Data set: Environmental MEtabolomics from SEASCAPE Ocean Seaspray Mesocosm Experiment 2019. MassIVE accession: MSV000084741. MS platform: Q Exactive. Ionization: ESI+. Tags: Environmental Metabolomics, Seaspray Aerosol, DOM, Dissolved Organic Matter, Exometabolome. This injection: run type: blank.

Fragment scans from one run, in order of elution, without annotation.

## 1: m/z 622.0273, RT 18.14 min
strong (>30%): 331.9530 393.9693 455.9859 475.9917 477.9877 540.0046 622.0276
medium (5-30%): 125.9907 204.9731 269.9358 287.9477 289.9426 290.9264 311.9473 329.9576 333.9496 351.9594 353.9557 373.9640 413.9757 415.9716 558.0156

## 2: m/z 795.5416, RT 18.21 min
strong (>30%): 795.5414

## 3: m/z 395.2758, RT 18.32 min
strong (>30%): 353.2290 395.2764
weak (<5%): 52.9309 62.0356 77.9884 78.0301 82.9493 135.8564 142.1586 154.0332 227.9121 236.2796 238.9880 262.0233 275.2365 309.3712 315.2810 337.1761 377.3212 378.3272 383.9977

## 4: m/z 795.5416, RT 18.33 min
strong (>30%): 795.5417

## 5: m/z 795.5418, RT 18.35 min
strong (>30%): 795.5417

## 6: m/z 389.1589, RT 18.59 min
strong (>30%): 247.0447 323.0757
medium (5-30%): 171.0135 187.1117 305.0644
weak (<5%): 91.0539 153.0031 229.0334 233.1526 238.9881 253.0699 271.0813 287.0557 325.0555 345.1688

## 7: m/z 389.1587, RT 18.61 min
strong (>30%): 247.0445 323.0757
medium (5-30%): 171.0135 305.0649
weak (<5%): 91.0536 153.0028 187.1109 229.0334 248.0459 253.0705 271.0800 287.0544 324.0771 325.0537

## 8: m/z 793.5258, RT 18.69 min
strong (>30%): 793.5253
weak (<5%): 71.0072 73.9608 83.0038 107.9467 117.9160 148.1113 150.0239 190.8400 215.0473 219.1153 380.9394 397.2328 585.6009

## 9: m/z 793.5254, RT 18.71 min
strong (>30%): 793.5250
weak (<5%): 157.9715 377.3744 467.9899

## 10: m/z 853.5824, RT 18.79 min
strong (>30%): 853.5826

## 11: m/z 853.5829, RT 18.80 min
strong (>30%): 853.5839

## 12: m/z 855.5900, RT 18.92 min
strong (>30%): 855.5894
weak (<5%): 83.0970 107.1284 130.0563 152.8467 172.8034 346.1008 361.2332 535.4525 652.3218 671.6953 691.7756 712.6960 824.5751

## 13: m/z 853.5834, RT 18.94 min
strong (>30%): 853.5840

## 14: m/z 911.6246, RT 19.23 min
strong (>30%): 911.6249

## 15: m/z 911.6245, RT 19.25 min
strong (>30%): 911.6248

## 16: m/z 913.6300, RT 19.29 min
strong (>30%): 913.6310
weak (<5%): 282.2038

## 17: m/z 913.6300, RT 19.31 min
strong (>30%): 913.6313
weak (<5%): 206.4800 319.7551

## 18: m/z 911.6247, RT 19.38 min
strong (>30%): 911.6247

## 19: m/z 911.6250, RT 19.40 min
strong (>30%): 911.6244

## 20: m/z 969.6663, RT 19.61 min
strong (>30%): 969.6666
weak (<5%): 281.0966 344.6610 367.1328 726.6729

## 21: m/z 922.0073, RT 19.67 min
strong (>30%): 247.9321 321.9288 341.9350 433.9420 453.9487 565.9619 677.9747 789.9880 922.0080
medium (5-30%): 166.0273 175.9880 250.9117 256.9660 319.9331 339.9390 342.9181 431.9462 451.9526 454.9320 543.9602 545.9550 566.9531

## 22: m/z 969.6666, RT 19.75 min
strong (>30%): 969.6680
weak (<5%): 84.9647 189.0947 274.3330 389.2490 599.9297 648.8433 728.5205

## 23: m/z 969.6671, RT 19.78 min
strong (>30%): 969.6676

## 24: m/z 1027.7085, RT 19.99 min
strong (>30%): 1027.7091
weak (<5%): 91.0199 125.1025 148.0472 245.8884 260.2116 287.9399 300.7236 316.2948 440.8280 464.0342 592.0716 604.8696 692.3470 733.8177 790.3196 828.8357 840.9710 849.1564

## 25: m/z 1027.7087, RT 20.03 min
strong (>30%): 1027.7083
weak (<5%): 390.2095 485.8551 506.9669

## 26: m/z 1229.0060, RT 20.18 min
strong (>30%): 247.9321 321.9284 330.9056 404.9022 516.9150
medium (5-30%): 153.9861 166.0273 173.9920 175.9880 250.9121 342.9183 402.9058 424.9091 433.9411 453.9495 496.9053 536.9211 565.9633 628.9286 648.9353 740.9440 760.9469

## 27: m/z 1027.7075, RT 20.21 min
strong (>30%): 1027.7076
weak (<5%): 58.0289 91.8819 106.0042 132.8258 146.9921 158.8539 175.9068 257.0904 262.2223 273.8696 276.8719 312.0748 312.1350 529.8599 606.5908 619.1783 674.0280 680.9301 778.2206

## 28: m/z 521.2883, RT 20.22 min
strong (>30%): 171.0986 251.0648 391.2210
medium (5-30%): 120.9656 261.1224 265.0801 381.1646
weak (<5%): 73.0644 119.8814 153.0885 160.9971 233.0536 269.1347 289.1214 349.1437 355.1690 405.2365

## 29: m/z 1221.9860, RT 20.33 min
strong (>30%): 247.9316 250.9112 391.9311
medium (5-30%): 95.0096 245.9358 246.9197 248.9151 249.9263 259.9318 265.9422 266.9261 283.9092 321.9270 369.9297 371.9243 389.9352 392.9128 533.9343 553.9400 715.9515 877.9611 1221.9957

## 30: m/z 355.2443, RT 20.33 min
strong (>30%): 355.2449
weak (<5%): 91.0570 285.0089

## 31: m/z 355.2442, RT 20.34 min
strong (>30%): 355.2449
weak (<5%): 91.0569 285.0092

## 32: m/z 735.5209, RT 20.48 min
strong (>30%): 735.5203

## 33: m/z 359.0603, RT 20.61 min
strong (>30%): 268.9779 286.9884 359.0609
medium (5-30%): 91.0537 269.9778 272.9726 283.0299 285.0092 288.9676 303.0196 304.9991 345.0090
weak (<5%): 105.0694 266.9988 270.9567 287.9886 290.9471 290.9826 305.0282 305.9996 323.0101 343.0298

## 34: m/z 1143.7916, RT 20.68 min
strong (>30%): 1143.7930
weak (<5%): 79.9845 148.0362 158.8618 187.9621 236.8741 410.8304 417.0725 437.2376 459.5448 475.8878 654.0070 1061.4917

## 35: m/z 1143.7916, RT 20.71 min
strong (>30%): 1143.7920
weak (<5%): 115.9070 295.3424 517.3791 1025.1350

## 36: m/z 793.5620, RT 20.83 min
strong (>30%): 793.5621
weak (<5%): 389.2536

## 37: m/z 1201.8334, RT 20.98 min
strong (>30%): 1201.8320
medium (5-30%): 84.8921 96.9652
weak (<5%): 61.9141 102.1095 110.1180 140.0401 141.9863 253.1508 334.0563 340.1311 397.1502 506.6874

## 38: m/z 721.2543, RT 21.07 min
strong (>30%): 171.0468 247.0443 323.0759
medium (5-30%): 171.0140 172.0482 195.0831 229.0174 230.9965 248.0454 249.0072 287.0586 324.0774 467.1218 525.1089 543.1194 544.1208 619.1510 719.4898
weak (<5%): 91.0536 305.0478 526.1110 620.1535

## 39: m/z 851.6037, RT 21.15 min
strong (>30%): 851.6036
weak (<5%): 792.4889

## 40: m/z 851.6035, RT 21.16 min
strong (>30%): 851.6039
weak (<5%): 389.2449 646.9260

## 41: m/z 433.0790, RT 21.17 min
strong (>30%): 91.0569 169.0675 285.0089 303.0194 345.0086
medium (5-30%): 73.0464 93.0362 114.0729 268.9778 286.9881 433.0790
weak (<5%): 79.0206 96.9947 109.0677 167.0882 266.9973 305.0003 323.1370 339.0378 357.0475 361.0396 417.0477

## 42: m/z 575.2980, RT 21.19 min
strong (>30%): 519.3089 575.2989
medium (5-30%): 233.1530 247.1323 487.2105 520.3123
weak (<5%): 234.1567 301.1789 403.1526 431.1477 431.2193 432.1523 459.2155 488.2135 505.2163 519.2457 521.3150 547.3039 548.3079 560.2748 561.2819 562.2865

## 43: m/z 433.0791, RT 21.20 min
strong (>30%): 91.0570 169.0676 285.0092 345.0090
medium (5-30%): 73.0465 93.0362 114.0730 170.0698 268.9778 286.0092 286.9884 303.0197 304.0199 346.0098 433.0799
weak (<5%): 92.0560 109.0677 167.0882 266.9982 269.9780 304.9986 339.0383

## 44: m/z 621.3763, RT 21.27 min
strong (>30%): 451.2830
medium (5-30%): 233.1531 314.1840 391.2617 393.2059 395.2208 421.2018 435.2506 447.3254 449.2673 491.3153 505.3296 507.3449 533.3607
weak (<5%): 329.1339 335.2002 379.1170 387.2136 463.2461 477.2479 479.2748 535.3414

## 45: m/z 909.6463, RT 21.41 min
strong (>30%): 909.6470
weak (<5%): 307.1266

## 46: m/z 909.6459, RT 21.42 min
strong (>30%): 909.6464

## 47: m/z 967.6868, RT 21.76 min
strong (>30%): 967.6887
weak (<5%): 280.3789

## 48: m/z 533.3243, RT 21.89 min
strong (>30%): 271.0961 319.1325 347.1272 365.1378 403.1898 421.2002
medium (5-30%): 121.0283 177.0912 215.0334 233.1533 237.0910 243.1003 263.0702 281.0804 291.0642 309.0754 337.1436 375.1947 393.2057 459.2537
weak (<5%): 57.0697 253.0856

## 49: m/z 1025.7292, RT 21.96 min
strong (>30%): 1025.7294
weak (<5%): 206.4753 240.9607 462.7369

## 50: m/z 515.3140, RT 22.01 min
strong (>30%): 487.3195
medium (5-30%): 459.2520 488.3227 515.3137
weak (<5%): 431.2576

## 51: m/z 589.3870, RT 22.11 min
strong (>30%): 415.2622
medium (5-30%): 317.1533 359.1995 373.2150 429.2781 471.3237
weak (<5%): 50.0731 57.0694 77.8716 149.9806 291.1736 303.1350 347.1279 399.2291 403.1881 421.2307 443.3237 470.3133 507.3607 529.3412 530.3707 545.4219

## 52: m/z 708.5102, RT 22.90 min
strong (>30%): 227.2001 439.2021 495.2651
medium (5-30%): 383.1396 551.3276
weak (<5%): 76.9203 228.9629 327.0783 328.0811 607.3892

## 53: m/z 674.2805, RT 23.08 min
strong (>30%): 268.9780 286.9886 304.9989 361.0400
medium (5-30%): 285.0088 288.9680 303.0220 345.0079 379.0527 385.0770
weak (<5%): 52.9774 105.9065 116.1548 128.0494 131.0041 179.1576 281.0287 288.2450 455.4763 496.2982 601.9432 657.3842

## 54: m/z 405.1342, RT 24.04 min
strong (>30%): 115.9637 133.9744 145.0155
medium (5-30%): 116.9840 127.9998 130.9994 139.9996 140.9950 142.9994 155.0362 155.9950 156.9898 159.0306 161.0110 163.0260 171.0313 173.0466 181.0515 211.0986 213.9311 231.9417 241.1088

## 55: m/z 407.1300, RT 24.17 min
strong (>30%): 117.9592 135.9698 147.0110
medium (5-30%): 115.9636 129.9957 132.9951 133.9746 141.9954 144.9954 156.0113 157.0315 157.9907 158.9858 160.0068 163.0052 170.0268 175.0422 183.0468 213.0930 215.9261 233.9372 243.1042

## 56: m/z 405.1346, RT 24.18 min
strong (>30%): 115.9638 133.9745 145.0156
medium (5-30%): 128.0003 131.0001 139.9998 143.0001 155.0361 155.9952 156.9907 161.0105 163.0261 173.0469 181.0518 211.0990 213.9311 231.9418 241.1095
weak (<5%): 140.9953 157.0159 158.9951 159.0319

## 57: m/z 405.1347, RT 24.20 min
strong (>30%): 115.9638 133.9744 145.0155
medium (5-30%): 128.0002 131.0000 140.0002 140.9954 143.0000 155.0362 155.9951 156.9903 158.0107 159.0313 161.0106 163.0258 168.0314 173.0467 181.0521 211.0989 213.9310 231.9415 241.1090

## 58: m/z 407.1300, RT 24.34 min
strong (>30%): 117.9591 135.9697 147.0109 233.9372
medium (5-30%): 115.9635 129.9952 133.9744 141.9952 144.9949 157.0317 157.9904 158.9860 159.0099 160.0054 161.0255 163.0060 165.0209 173.0259 175.0427 213.0935 215.9256 243.1051

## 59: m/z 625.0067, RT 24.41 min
strong (>30%): 529.0196
medium (5-30%): 153.0006 164.0816 243.0006 244.9985 352.9467 354.9452 394.9951 396.9908 463.1226 465.1224 500.9879 625.0015
weak (<5%): 104.8585 135.1466 149.1843 216.9774 306.7190 332.9932 468.1340 473.2491 589.4482

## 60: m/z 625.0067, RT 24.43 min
strong (>30%): 529.0190
medium (5-30%): 152.9990 164.0819 243.0007 244.9975 352.9449 394.9973 396.9922 463.1252 465.1191 500.9869
weak (<5%): 54.0739 77.0105 273.1302 293.8560 314.1299 330.1490 354.9445 369.4239 421.0796 436.8360 578.8927

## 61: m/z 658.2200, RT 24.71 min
strong (>30%): 91.0571 167.0551 299.0613 300.0619 301.0590 346.9726
medium (5-30%): 149.0446 151.0412 168.0560 169.0514 239.0951 240.0937 241.0917 243.0854 281.0495 283.0479 344.9745 345.9753 359.0253 360.0269 361.0247 417.0352

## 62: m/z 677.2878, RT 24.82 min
strong (>30%): 343.1310 357.1466
medium (5-30%): 344.1342 358.1498
weak (<5%): 345.1281 355.1284 361.1414 375.1574 384.1573 398.1729
